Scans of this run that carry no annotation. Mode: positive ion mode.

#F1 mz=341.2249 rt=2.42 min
Mid (5–25 %) | 130.092,323.152,86.103,288.112,249.104,341.226,305.143
High (25–60 %) | 155.097,70.072,129.109,147.119,266.132
Top (> 60 %) | 244.172,110.077

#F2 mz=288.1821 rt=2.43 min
Mid (5–25 %) | 173.135,262.145,70.073,127.093,244.173,118.092,116.077,175.114,110.076
High (25–60 %) | 129.109,84.088,147.119,130.093
Top (> 60 %) | 86.103

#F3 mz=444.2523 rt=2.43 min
Mid (5–25 %) | 70.073,213.094,86.103,130.056,245.138,227.109,185.171,133.067,231.122,169.140
High (25–60 %) | 147.083,173.135
Top (> 60 %) | 230.120,244.136

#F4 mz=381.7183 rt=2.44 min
Mid (5–25 %) | 215.146,119.056,244.172,240.140,91.061,181.104,147.051,137.086,239.157,167.088,84.088,84.052
High (25–60 %) | 129.109
Top (> 60 %) | 136.082

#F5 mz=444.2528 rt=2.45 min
Low (≤ 5 %) | 201.130
Mid (5–25 %) | 173.135,70.073,213.094,86.103,130.057,185.172,245.139,227.109,133.067,231.123
High (25–60 %) | 147.083
Top (> 60 %) | 230.120,244.136

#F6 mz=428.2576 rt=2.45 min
Low (≤ 5 %) | 148.085,157.104,129.109,200.109,110.077
Mid (5–25 %) | 130.056,157.140,245.139,70.073,227.109,86.103,183.156
High (25–60 %) | 147.083
Top (> 60 %) | 244.136

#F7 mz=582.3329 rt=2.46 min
Low (≤ 5 %) | 129.073,229.161
Mid (5–25 %) | 240.141,343.241,368.200,351.173,465.253,130.111,84.088,216.148,240.105
High (25–60 %) | 215.146
Top (> 60 %) | 129.109,582.333

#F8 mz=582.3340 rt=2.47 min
Low (≤ 5 %) | 129.073,212.110
Mid (5–25 %) | 240.141,351.174,343.242,368.201,465.254,84.088,130.112,216.149,240.105
High (25–60 %) | 215.146
Top (> 60 %) | 129.109,582.335

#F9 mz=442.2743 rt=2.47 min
Low (≤ 5 %) | 169.140
Mid (5–25 %) | 213.094,70.073,173.135,86.104,231.123,185.171,133.067,227.110,130.057,245.139
High (25–60 %) | 244.136,147.083
Top (> 60 %) | 230.120

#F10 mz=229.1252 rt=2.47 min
Low (≤ 5 %) | 113.114,110.080,141.109,85.053,129.109
Mid (5–25 %) | 183.119,116.077,138.098,86.103,118.093,70.073,155.125
High (25–60 %) | 72.088
Top (> 60 %) | 84.051

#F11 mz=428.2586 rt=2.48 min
Low (≤ 5 %) | 148.086,199.114,185.098,229.125,129.108
Mid (5–25 %) | 130.056,245.139,157.141,227.109,70.073,86.104,157.104
High (25–60 %) | 147.083
Top (> 60 %) | 244.136

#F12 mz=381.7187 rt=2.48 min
High (25–60 %) | 167.088,129.109,195.084,120.088,147.119,70.073,217.140,196.067,207.156,84.088,84.051,102.062
Top (> 60 %) | 244.173,136.082

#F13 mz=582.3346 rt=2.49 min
Low (≤ 5 %) | 129.073,212.110
Mid (5–25 %) | 240.142,351.174,343.242,130.112,84.088,465.255,368.201,216.149,240.106
High (25–60 %) | 582.335,215.146
Top (> 60 %) | 129.109

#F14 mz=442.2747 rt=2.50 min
Mid (5–25 %) | 70.073,213.094,227.110,86.104,130.057,245.139,185.172,231.124,133.068,169.140
High (25–60 %) | 147.083,173.136
Top (> 60 %) | 244.136,230.121

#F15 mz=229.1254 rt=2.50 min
Low (≤ 5 %) | 110.078,84.087,129.109,110.104
Mid (5–25 %) | 183.119,116.077,138.098,86.104,70.073,118.094,155.124
High (25–60 %) | 72.088
Top (> 60 %) | 84.052

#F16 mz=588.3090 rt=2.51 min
Mid (5–25 %) | 286.122,268.101,259.111,257.131,304.137,402.207,275.142,188.118,385.191
High (25–60 %) | 202.089,384.196
Top (> 60 %) | 285.127,187.115,303.138

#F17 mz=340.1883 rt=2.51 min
Mid (5–25 %) | 249.106,70.073,147.083,130.056,244.137,227.109,248.121,260.122
High (25–60 %) | 155.100,266.132,323.154,305.143,288.117
Top (> 60 %) | 110.078

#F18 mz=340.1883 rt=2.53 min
Mid (5–25 %) | 147.084,70.073,130.057,244.136,227.111,248.122,287.133
High (25–60 %) | 155.100,266.132,323.154,305.144,288.117,249.106
Top (> 60 %) | 110.078

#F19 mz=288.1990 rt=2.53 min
Low (≤ 5 %) | 87.107,157.104
Mid (5–25 %) | 118.093,175.115,110.078,143.125,84.088,72.089,70.073,130.094,199.116,262.147
High (25–60 %) | 129.109
Top (> 60 %) | 86.104

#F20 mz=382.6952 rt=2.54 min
Mid (5–25 %) | 84.052,178.057,185.099,130.093
High (25–60 %) | 167.089,217.141,183.157,70.073,195.084,147.120,196.067,286.184,129.109
Top (> 60 %) | 244.173

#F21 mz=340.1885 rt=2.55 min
Mid (5–25 %) | 70.073,147.084,130.057,244.137,227.110,248.122,287.133
High (25–60 %) | 155.100,266.133,323.155,305.144,288.118,249.106
Top (> 60 %) | 110.078

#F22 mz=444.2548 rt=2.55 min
Low (≤ 5 %) | 326.180
Mid (5–25 %) | 227.110,169.141,70.073,130.057,245.140,197.136,86.104,116.077,230.122,201.131
High (25–60 %) | 147.084,173.136
Top (> 60 %) | 244.137

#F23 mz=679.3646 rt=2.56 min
Mid (5–25 %) | 155.100,437.243,249.106,305.144,409.248,299.180,267.135
High (25–60 %) | 244.137,408.245,323.155,110.078
Top (> 60 %) | 679.365,436.240,266.133

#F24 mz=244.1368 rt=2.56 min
Mid (5–25 %) | 129.110,130.094,147.120,244.137,103.061,217.140
High (25–60 %) | 84.088,120.087,84.052,86.104,110.078,147.083
Top (> 60 %) | 70.073,130.057

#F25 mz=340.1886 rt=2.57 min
Mid (5–25 %) | 249.106,70.073,147.083,130.057,244.137,227.110,287.133,86.103
High (25–60 %) | 155.100,266.133,323.154,305.144,288.117
Top (> 60 %) | 110.078

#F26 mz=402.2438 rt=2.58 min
Low (≤ 5 %) | 270.189,172.123
Mid (5–25 %) | 143.125,157.104,72.089,232.137,215.110,87.063,134.071,289.158
High (25–60 %) | 129.109,171.120,86.104
Top (> 60 %) | 133.068

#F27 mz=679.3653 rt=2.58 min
Mid (5–25 %) | 249.106,245.140,305.144,409.246,332.154
High (25–60 %) | 408.245,323.154,110.078,155.100,437.243
Top (> 60 %) | 679.365,436.240,244.137,266.133

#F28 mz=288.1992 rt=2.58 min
Mid (5–25 %) | 118.093,175.115,173.136,84.088,72.088,143.126,130.093,139.094,110.078,147.120,199.115,262.148
High (25–60 %) | 129.109
Top (> 60 %) | 86.104

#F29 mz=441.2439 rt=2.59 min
Mid (5–25 %) | 70.073,116.078,326.180,230.122,173.135,170.144,130.057,201.131,86.104
High (25–60 %) | 244.137,197.136,147.084
Top (> 60 %) | 169.141,227.110

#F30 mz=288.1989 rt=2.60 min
Low (≤ 5 %) | 157.104
Mid (5–25 %) | 118.093,175.116,84.088,173.136,143.125,72.089,130.093,139.094,69.078,147.120,110.078
High (25–60 %) | 129.109
Top (> 60 %) | 86.104

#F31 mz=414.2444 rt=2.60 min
Low (≤ 5 %) | 183.157,148.086,129.109,116.078,214.134
Mid (5–25 %) | 130.057,143.125,70.073,245.140,227.111,213.131,86.104
Top (> 60 %) | 244.137,147.084

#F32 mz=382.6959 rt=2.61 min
Mid (5–25 %) | 129.109,178.057,110.078,130.094,84.052,286.185
High (25–60 %) | 167.089,195.084,147.120,217.141,70.073,196.069,183.157
Top (> 60 %) | 244.173

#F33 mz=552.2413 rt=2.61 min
Low (≤ 5 %) | 227.121,185.099,213.095,244.137,233.137
Mid (5–25 %) | 159.084,204.113,137.086,187.079,70.073,110.078,366.176
Top (> 60 %) | 203.110,136.083

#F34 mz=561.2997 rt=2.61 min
High (25–60 %) | 219.141,231.105,217.090,244.101,316.159,358.171,203.110,429.245
Top (> 60 %) | 245.085,217.126,215.111,214.126,344.155,343.170

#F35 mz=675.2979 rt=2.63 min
Low (≤ 5 %) | 233.137,344.155
Mid (5–25 %) | 245.085,235.101,185.100,333.158,157.105,217.090,504.257,70.073,227.074,314.144
High (25–60 %) | 244.138
Top (> 60 %) | 332.155

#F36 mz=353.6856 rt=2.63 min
Mid (5–25 %) | 245.085,233.104,199.079,188.082
High (25–60 %) | 130.094,129.110,175.098,86.104,104.060,260.206,84.089,201.131
Top (> 60 %) | 127.094,147.121

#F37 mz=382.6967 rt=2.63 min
Mid (5–25 %) | 84.052,217.137,195.084,235.127,147.120
High (25–60 %) | 244.174,155.101,70.073,314.661,167.089,259.144,363.187
Top (> 60 %) | 110.078,266.133

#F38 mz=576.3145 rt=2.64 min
Mid (5–25 %) | 315.177,110.079,155.100,500.248,419.731,229.163,573.328,259.144
High (25–60 %) | 314.661,363.188,266.133,235.127
Top (> 60 %) | 314.180,217.127

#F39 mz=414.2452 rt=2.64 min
Mid (5–25 %) | 211.152,116.078,86.104,129.110,143.126,197.136,130.057
High (25–60 %) | 183.157,147.084,70.073,214.135,316.196
Top (> 60 %) | 213.132,244.137

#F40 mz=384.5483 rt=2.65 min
Mid (5–25 %) | 84.052,235.128,167.089,195.084,207.157,249.107
High (25–60 %) | 266.134,155.101,70.073,244.174,314.662,259.145,363.188
Top (> 60 %) | 110.079

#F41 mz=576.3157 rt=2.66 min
Mid (5–25 %) | 315.177,110.079,155.101,500.249,229.163,419.732,259.145,573.329
High (25–60 %) | 314.662,363.188,266.134,235.127
Top (> 60 %) | 314.181,217.127

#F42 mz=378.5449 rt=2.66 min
Mid (5–25 %) | 129.110,233.137,70.073,147.121,235.153,167.090,195.085,110.079,164.116,217.142
High (25–60 %) | 244.174,207.158,116.078
Top (> 60 %) | 136.083

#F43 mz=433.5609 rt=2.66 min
High (25–60 %) | 332.663,388.682,349.172,363.188,278.153,101.079
Top (> 60 %) | 110.079,388.181,217.127,310.152,221.112,285.111,413.172,70.073

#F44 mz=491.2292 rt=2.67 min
Mid (5–25 %) | 171.085,230.167,263.079,246.052,183.158,70.073,183.056,199.079,427.230,154.058,164.042,101.031
Top (> 60 %) | 229.163,182.053

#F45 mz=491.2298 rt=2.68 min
Mid (5–25 %) | 230.167,263.079,70.073,246.052,183.157,183.056,154.058,199.080,101.031,427.230,164.042
High (25–60 %) | 171.085
Top (> 60 %) | 229.164,182.053

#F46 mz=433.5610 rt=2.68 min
High (25–60 %) | 413.171,349.172,388.681,332.663,101.078,278.153,84.052
Top (> 60 %) | 110.079,388.180,285.111,217.127,221.112,310.153,70.073

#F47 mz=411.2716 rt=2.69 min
Low (≤ 5 %) | 129.110,199.153,183.157
Mid (5–25 %) | 116.078,214.135,70.073,171.157,72.089
Top (> 60 %) | 213.132

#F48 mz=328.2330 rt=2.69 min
Mid (5–25 %) | 244.175,129.109,183.158,147.121,229.163,110.078,213.168,84.089,104.061
High (25–60 %) | 70.074,72.089
Top (> 60 %) | 86.104,116.078,185.173

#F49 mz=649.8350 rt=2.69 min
Mid (5–25 %) | 315.184,388.181,285.111,413.172,215.147,493.250,244.141,229.127,388.681,217.091,363.188
High (25–60 %) | 217.127,243.143
Top (> 60 %) | 314.181

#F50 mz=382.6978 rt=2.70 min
Mid (5–25 %) | 178.058,129.110,185.100,130.094,264.144,84.052,110.079
High (25–60 %) | 167.090,195.085,147.121,196.069,217.142,70.073
Top (> 60 %) | 244.175

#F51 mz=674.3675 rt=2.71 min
Low (≤ 5 %) | 227.111,332.157,70.073,171.121,143.126
Mid (5–25 %) | 504.259,245.141,233.137,147.084,261.133,505.261,268.175,407.205
Top (> 60 %) | 244.138

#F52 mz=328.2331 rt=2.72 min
Mid (5–25 %) | 72.089,70.073,129.110,244.174,110.079,84.088,183.157,213.168,229.164,147.121,187.153
Top (> 60 %) | 86.104,116.078,185.174

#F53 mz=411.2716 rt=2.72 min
Low (≤ 5 %) | 86.104,84.053,120.087,183.158,244.173,84.089
Mid (5–25 %) | 116.078,70.073,171.158,214.136,110.079,129.110,72.089
Top (> 60 %) | 213.132

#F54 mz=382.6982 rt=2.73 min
Mid (5–25 %) | 178.058,130.094,264.144,129.110,185.101,120.089,102.063
High (25–60 %) | 167.090,147.121,195.085,217.143,196.070,70.074
Top (> 60 %) | 244.175

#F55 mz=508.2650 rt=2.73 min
Low (≤ 5 %) | 166.070
Mid (5–25 %) | 419.217,209.112,392.224,86.104,228.126,111.082,420.219,437.227,156.085
High (25–60 %) | 391.221
Top (> 60 %) | 110.079,508.266,227.123

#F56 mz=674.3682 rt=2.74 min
Low (≤ 5 %) | 227.112,171.121,70.074,143.126,674.369
Mid (5–25 %) | 504.259,245.142,233.138,147.085,261.133,505.263,268.176,407.205
Top (> 60 %) | 244.139

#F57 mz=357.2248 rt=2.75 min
Mid (5–25 %) | 70.074,197.137,102.063,183.158,181.141
High (25–60 %) | 84.052,86.104,115.094,84.089,148.069,198.133,130.058
Top (> 60 %) | 129.110,226.128

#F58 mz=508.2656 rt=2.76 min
Low (≤ 5 %) | 420.219,166.070
Mid (5–25 %) | 419.216,86.105,209.113,392.224,228.126,111.082,437.226,156.086
High (25–60 %) | 227.123,508.266,391.221
Top (> 60 %) | 110.079

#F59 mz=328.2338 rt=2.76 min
Low (≤ 5 %) | 117.082
Mid (5–25 %) | 70.074,183.158,229.164,129.111,213.170,186.177,84.089,110.079,87.108
High (25–60 %) | 72.089
Top (> 60 %) | 86.105,116.079,185.174

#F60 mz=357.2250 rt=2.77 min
Mid (5–25 %) | 130.058,70.074,210.169,102.063,183.158,197.138
High (25–60 %) | 84.053,115.094,86.104,84.089,148.069,198.133
Top (> 60 %) | 129.110,226.128

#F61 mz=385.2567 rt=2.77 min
Mid (5–25 %) | 178.059,130.094,84.052,129.110,185.101
High (25–60 %) | 167.090,70.074,195.085,147.121,217.143,183.158,196.070,286.186
Top (> 60 %) | 244.175

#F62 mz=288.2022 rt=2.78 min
Low (≤ 5 %) | 171.122,87.108,157.106
Mid (5–25 %) | 118.094,175.116,72.089,143.126,69.078
High (25–60 %) | 129.110
Top (> 60 %) | 86.104

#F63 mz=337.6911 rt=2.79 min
Mid (5–25 %) | 129.111,261.133,84.089,171.121
High (25–60 %) | 70.073,233.138,130.058,136.084,110.079,72.089,227.112
Top (> 60 %) | 244.139,143.126,147.085

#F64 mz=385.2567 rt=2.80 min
High (25–60 %) | 183.159,167.090,195.086,217.142,266.135,147.121,286.187,155.101,196.070,84.053,129.111
Top (> 60 %) | 244.175,110.079,70.074

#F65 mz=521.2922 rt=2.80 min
Mid (5–25 %) | 259.102,183.158
High (25–60 %) | 201.132,70.074,86.105,227.120,147.085,229.128
Top (> 60 %) | 245.123,129.110,217.128,314.182,244.139,110.079

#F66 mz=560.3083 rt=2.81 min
Low (≤ 5 %) | 344.194,204.115,199.117,185.101,183.158,140.079
Mid (5–25 %) | 218.131,232.110,70.073,330.214,86.105
High (25–60 %) | 231.107,203.112
Top (> 60 %) | 217.128

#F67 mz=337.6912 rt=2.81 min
Mid (5–25 %) | 110.079,261.135,171.121,129.110,84.052
High (25–60 %) | 136.084,72.089,227.112
Top (> 60 %) | 244.139,143.126,147.085,70.073,233.139,130.058

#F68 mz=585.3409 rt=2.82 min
Mid (5–25 %) | 585.341,229.128,345.196,242.160,131.126,197.138,339.215,325.198,86.105
High (25–60 %) | 227.113,226.128,199.117,486.271
Top (> 60 %) | 344.194

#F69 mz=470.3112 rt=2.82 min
Mid (5–25 %) | 470.313,70.074,86.104,197.138,302.181,130.058,184.161
High (25–60 %) | 147.085,357.225,169.142,260.170,155.091
Top (> 60 %) | 183.158,211.153

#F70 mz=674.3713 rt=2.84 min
Low (≤ 5 %) | 227.113,70.074,171.122,143.127,674.372
Mid (5–25 %) | 504.262,233.139,245.143,147.085,261.134,505.265,268.177,407.207
Top (> 60 %) | 244.140

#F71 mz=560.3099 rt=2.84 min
Low (≤ 5 %) | 330.214,183.159,204.116,344.195,211.154,185.102,199.118
Mid (5–25 %) | 218.131,70.074,86.105,232.111
High (25–60 %) | 231.108,203.113
Top (> 60 %) | 217.128

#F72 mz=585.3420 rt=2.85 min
Mid (5–25 %) | 229.129,345.197,242.161,131.126,197.138,339.215,325.199,86.105
High (25–60 %) | 226.129,227.113,486.272,585.342,199.117
Top (> 60 %) | 344.194

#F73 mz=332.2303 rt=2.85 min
Mid (5–25 %) | 74.068,201.133,215.150,155.127,129.111,152.116,183.122,72.089
High (25–60 %) | 187.154,173.137,142.132,118.094
Top (> 60 %) | 86.105,219.144

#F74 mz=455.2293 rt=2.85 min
Mid (5–25 %) | 70.074,266.136,323.159,408.250,155.100,169.142,84.053,216.152,305.147,183.122,226.129
High (25–60 %) | 436.245,110.080
Top (> 60 %) | 215.149

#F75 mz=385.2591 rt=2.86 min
Low (≤ 5 %) | 255.146,143.127,171.123,226.166,156.094,273.175
Mid (5–25 %) | 272.172,70.074,216.153,86.105,169.143
High (25–60 %) | 155.091,127.095
Top (> 60 %) | 215.150

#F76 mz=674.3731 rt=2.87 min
Low (≤ 5 %) | 227.114,70.074,171.122,143.127,674.374
Mid (5–25 %) | 504.263,245.143,233.139,147.086,261.135,505.266,268.177,407.208
Top (> 60 %) | 244.140

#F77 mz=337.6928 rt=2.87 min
Mid (5–25 %) | 261.135,171.123,84.053,245.143,234.141
High (25–60 %) | 136.085,72.089,227.114
Top (> 60 %) | 244.140,143.127,147.086,70.074,130.059,233.139

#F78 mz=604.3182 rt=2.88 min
Mid (5–25 %) | 461.256,262.138
High (25–60 %) | 197.139,169.143,136.085,360.206,441.250,490.255
Top (> 60 %) | 261.135,326.184,489.252,604.318,227.113,233.139

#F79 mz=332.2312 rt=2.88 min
Mid (5–25 %) | 173.138,129.111,185.175,118.095,142.132,74.068,72.089,84.090,110.080,201.132,70.073
High (25–60 %) | 219.144,187.154
Top (> 60 %) | 86.104

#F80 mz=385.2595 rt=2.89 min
Low (≤ 5 %) | 255.146,143.127,171.123,226.166,156.094,273.176
Mid (5–25 %) | 272.173,70.074,216.153,86.105,169.143
High (25–60 %) | 155.091,127.096
Top (> 60 %) | 215.150

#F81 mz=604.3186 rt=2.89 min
Mid (5–25 %) | 461.257,327.187
High (25–60 %) | 197.139,169.143,136.085,360.206,441.251,490.255
Top (> 60 %) | 261.135,326.185,489.252,227.114,604.319,233.140

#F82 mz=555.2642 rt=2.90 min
Low (≤ 5 %) | 211.155,284.159,147.086,137.088,148.070,408.193,553.354
Mid (5–25 %) | 136.085,120.090,244.140,283.156,246.128,70.074
Top (> 60 %) | 245.125

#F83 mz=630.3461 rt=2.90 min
Mid (5–25 %) | 284.136,147.086,245.143,385.259,272.173,155.091,391.212,416.238,240.145,186.134
High (25–60 %) | 415.235,215.150,630.346
Top (> 60 %) | 244.141

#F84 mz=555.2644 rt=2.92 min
Low (≤ 5 %) | 147.086,284.160,137.088,183.160,553.354,227.114
Mid (5–25 %) | 120.090,244.141,246.128,283.157,70.074,211.155
High (25–60 %) | 136.085
Top (> 60 %) | 245.125

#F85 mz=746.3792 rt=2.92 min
Low (≤ 5 %) | 218.148,245.141
Mid (5–25 %) | 683.383,488.304,259.087,226.166,244.143,475.219,356.142,245.180
High (25–60 %) | 244.177,682.379,217.144
Top (> 60 %) | 746.380

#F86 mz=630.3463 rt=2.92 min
Mid (5–25 %) | 155.091,215.150,186.134,416.238,630.347,243.145,245.142,147.086,385.260,187.082,272.173
High (25–60 %) | 284.136
Top (> 60 %) | 415.235,244.141

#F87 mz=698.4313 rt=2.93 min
Mid (5–25 %) | 268.177,313.208,294.194,529.325,215.150,383.244,171.123
High (25–60 %) | 528.322,211.155,318.179,183.159,482.315
Top (> 60 %) | 312.205,217.129

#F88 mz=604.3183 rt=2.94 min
Mid (5–25 %) | 490.255,116.079,262.138
High (25–60 %) | 169.143,136.085,360.206,441.251
Top (> 60 %) | 261.135,326.184,489.252,227.114,604.319,233.139,197.139

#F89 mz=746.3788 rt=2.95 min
Low (≤ 5 %) | 684.385,743.425,218.147
Mid (5–25 %) | 683.382,488.304,259.086,226.166,475.218,245.180,356.142
High (25–60 %) | 244.177,682.379,217.144
Top (> 60 %) | 746.379

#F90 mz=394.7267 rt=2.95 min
High (25–60 %) | 110.079,258.167,102.064,209.151,269.137,132.111,129.111
Top (> 60 %) | 241.141,286.163,86.105,371.255,229.166,84.053,70.074

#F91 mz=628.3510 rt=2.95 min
Mid (5–25 %) | 155.091,186.134,243.145,244.142,187.081,302.147,285.139,256.141,318.180,214.129,261.156
High (25–60 %) | 284.137,416.238
Top (> 60 %) | 415.235

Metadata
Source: Staphylococcus aureus
Mass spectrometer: maXis
Preparation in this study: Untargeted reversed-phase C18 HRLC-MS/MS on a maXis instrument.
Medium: RPMI
Method: RP-C18 untargeted LC-MS/MS, maXis
Title: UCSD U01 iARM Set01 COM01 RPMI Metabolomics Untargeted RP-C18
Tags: UCSD U01
